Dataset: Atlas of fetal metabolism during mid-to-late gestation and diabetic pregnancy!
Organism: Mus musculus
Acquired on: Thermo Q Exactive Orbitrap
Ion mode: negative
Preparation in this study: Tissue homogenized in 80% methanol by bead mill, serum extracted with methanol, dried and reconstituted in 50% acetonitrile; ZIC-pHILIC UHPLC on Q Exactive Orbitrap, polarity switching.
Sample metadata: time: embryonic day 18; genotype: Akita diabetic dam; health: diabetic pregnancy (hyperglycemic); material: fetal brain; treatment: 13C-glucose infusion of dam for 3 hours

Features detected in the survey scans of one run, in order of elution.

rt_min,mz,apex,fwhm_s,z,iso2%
17.92,355.876,1.7e4,24,-,-
17.92,382.862,1.7e4,38,-,-
17.92,247.910,1.6e4,38,-,-
17.92,482.823,1.5e4,62,-,-
17.92,406.878,1.4e4,21,-,-
17.92,292.905,9.6e3,28,-,-
17.97,266.927,1.1e5,59,-,-
17.97,250.919,5.6e4,27,-,-
17.97,377.980,4.9e4,45,-,-
17.97,378.870,3.2e4,24,-,-
17.97,330.878,2.6e4,27,-,-
17.97,417.972,2.1e4,38,-,-
17.97,368.866,2.0e4,17,-,-
17.97,483.943,1.7e4,21,-,-
17.97,335.880,1.7e4,21,-,-
17.97,146.964,1.7e4,34,-,-
17.97,295.920,1.4e4,41,-,-
17.97,240.948,1.2e4,31,-,-
17.97,330.911,1.1e4,288,-,-
18.03,372.891,8.9e4,24,-,-
18.03,303.900,7.3e4,21,-,-
18.03,332.899,5.9e4,34,-,-
18.03,291.893,5.8e4,24,-,-
18.03,364.870,5.6e4,31,-,-
18.03,394.847,5.3e4,31,-,-
18.03,306.919,5.1e4,31,-,-
18.03,418.863,4.4e4,24,-,-
18.03,434.839,3.4e4,27,-,-
18.03,370.870,3.1e4,31,-,-
18.03,388.861,2.9e4,14,-,-
18.03,283.904,2.6e4,31,-,-
18.03,239.928,2.5e4,24,-,-
18.03,338.882,2.5e4,17,-,-
18.03,318.886,2.5e4,14,-,-
18.03,436.841,2.5e4,17,-,-
18.03,304.899,2.3e4,20,-,-
18.03,500.810,2.3e4,17,-,-
18.03,330.894,2.2e4,14,-,-
18.03,524.827,2.2e4,20,-,-
18.03,562.794,1.8e4,14,-,-
